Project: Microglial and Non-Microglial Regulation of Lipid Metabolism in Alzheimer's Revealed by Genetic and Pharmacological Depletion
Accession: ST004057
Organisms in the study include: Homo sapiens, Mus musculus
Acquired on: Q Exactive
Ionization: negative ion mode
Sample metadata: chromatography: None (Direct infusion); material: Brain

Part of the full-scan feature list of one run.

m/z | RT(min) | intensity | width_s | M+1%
858.924 | 2.42 | 3.8e4 | 6 | -
851.522 | 2.42 | 3.0e4 | 3 | -
950.440 | 2.43 | 3.7e4 | 4 | -
911.463 | 2.43 | 3.5e4 | 9 | -
918.925 | 2.44 | 3.8e4 | 6 | -
809.561 | 2.47 | 3.9e4 | 3 | -
877.528 | 2.47 | 3.7e4 | 5 | -
680.571 | 2.47 | 3.7e4 | 3 | -
849.593 | 2.49 | 4.0e4 | 6 | -
923.609 | 2.49 | 3.6e4 | 5 | -
889.668 | 2.49 | 3.6e4 | 3 | -
684.471 | 2.49 | 3.3e4 | 5 | -
786.497 | 2.50 | 2.8e4 | 5 | -
528.447 | 2.52 | 3.8e4 | 3 | -
800.562 | 2.53 | 4.2e4 | 9 | -
904.594 | 2.54 | 4.2e4 | 4 | -
670.939 | 2.54 | 4.2e4 | 4 | -
925.920 | 2.55 | 4.2e4 | 10 | -
776.938 | 2.55 | 3.7e4 | 5 | -
921.846 | 2.55 | 3.3e4 | 4 | -
851.520 | 2.56 | 4.1e4 | 4 | -
794.494 | 2.58 | 3.7e4 | 6 | -
877.528 | 2.60 | 4.3e4 | 4 | -
806.499 | 2.60 | 4.1e4 | 7 | -
820.539 | 2.62 | 4.2e4 | 5 | -
843.590 | 2.62 | 4.2e4 | 12 | -
760.944 | 2.62 | 4.1e4 | 6 | -
923.608 | 2.62 | 3.8e4 | 5 | -
783.568 | 2.62 | 3.4e4 | 4 | -
758.566 | 2.63 | 3.8e4 | 2 | -
845.542 | 2.65 | 4.1e4 | 9 | -
768.953 | 2.65 | 3.4e4 | 6 | -
654.556 | 2.67 | 3.8e4 | 4 | -
760.582 | 2.68 | 3.9e4 | 6 | -
528.447 | 2.69 | 3.2e4 | 5 | -
846.478 | 2.70 | 3.4e4 | 5 | -
809.562 | 2.71 | 3.7e4 | 17 | -
626.525 | 2.73 | 4.0e4 | 5 | -
806.499 | 2.73 | 3.9e4 | 8 | -
845.606 | 2.77 | 4.2e4 | 5 | -
887.844 | 2.78 | 4.0e4 | 3 | -
591.399 | 2.78 | 3.6e4 | 4 | -
814.718 | 2.82 | 4.0e4 | 2 | -
890.681 | 2.83 | 3.9e4 | 4 | -
680.571 | 2.83 | 3.7e4 | 6 | -
918.925 | 2.84 | 4.2e4 | 4 | -
652.949 | 2.84 | 4.0e4 | 2 | -
795.593 | 2.84 | 3.8e4 | 5 | -
760.582 | 2.87 | 4.0e4 | 6 | -
626.525 | 2.88 | 3.8e4 | 6 | -
506.322 | 2.89 | 4.1e4 | 9 | -
870.618 | 2.89 | 3.9e4 | 8 | -
538.956 | 2.90 | 4.1e4 | 11 | -
659.516 | 2.90 | 4.1e4 | 10 | -
810.595 | 2.90 | 3.8e4 | 4 | -
783.529 | 2.90 | 3.8e4 | 6 | -
893.617 | 2.90 | 3.7e4 | 7 | -
686.950 | 2.90 | 3.2e4 | 6 | -
851.609 | 2.91 | 4.0e4 | 9 | -
741.500 | 2.91 | 3.4e4 | 5 | -
590.497 | 2.93 | 4.2e4 | 22 | -
879.497 | 2.94 | 4.1e4 | 10 | -
821.932 | 2.94 | 3.6e4 | 3 | -
855.933 | 2.94 | 3.5e4 | 4 | -
849.593 | 2.95 | 4.1e4 | 4 | -
975.916 | 2.97 | 3.9e4 | 4 | -
655.504 | 2.97 | 3.5e4 | 3 | -
821.606 | 2.97 | 3.3e4 | 6 | -
753.559 | 2.97 | 4.1e4 | 4 | -
746.555 | 2.97 | 3.8e4 | 4 | -
702.541 | 2.98 | 3.9e4 | 6 | -
820.538 | 3.00 | 3.6e4 | 4 | -
670.939 | 3.03 | 4.2e4 | 19 | -
511.370 | 3.04 | 3.9e4 | 16 | -
849.593 | 3.04 | 4.0e4 | 3 | -
538.956 | 3.04 | 3.9e4 | 3 | -
900.482 | 3.05 | 3.5e4 | 3 | -
832.540 | 3.06 | 4.0e4 | 4 | -
819.571 | 3.06 | 3.9e4 | 4 | -
746.408 | 3.06 | 3.8e4 | 4 | -
754.548 | 3.07 | 4.1e4 | 7 | -
852.524 | 3.07 | 4.1e4 | 8 | -
975.918 | 3.07 | 4.0e4 | 7 | -
632.445 | 3.08 | 4.1e4 | 9 | -
655.504 | 3.08 | 3.5e4 | 3 | -
826.348 | 3.09 | 4.1e4 | 6 | -
721.500 | 3.09 | 4.0e4 | 2 | -
794.348 | 3.10 | 4.0e4 | 4 | -
628.380 | 3.10 | 4.0e4 | 8 | -
810.940 | 3.12 | 4.0e4 | 5 | -
837.472 | 3.13 | 4.2e4 | 5 | -
746.408 | 3.14 | 4.2e4 | 3 | -
632.507 | 3.14 | 4.1e4 | 23 | -
923.609 | 3.14 | 3.8e4 | 6 | -
538.956 | 3.14 | 3.6e4 | 6 | -
906.592 | 3.14 | 3.6e4 | 4 | -
831.485 | 3.14 | 3.5e4 | 3 | -
604.513 | 3.19 | 3.8e4 | 5 | -
824.351 | 3.19 | 3.6e4 | 5 | -
702.540 | 3.20 | 4.2e4 | 4 | -
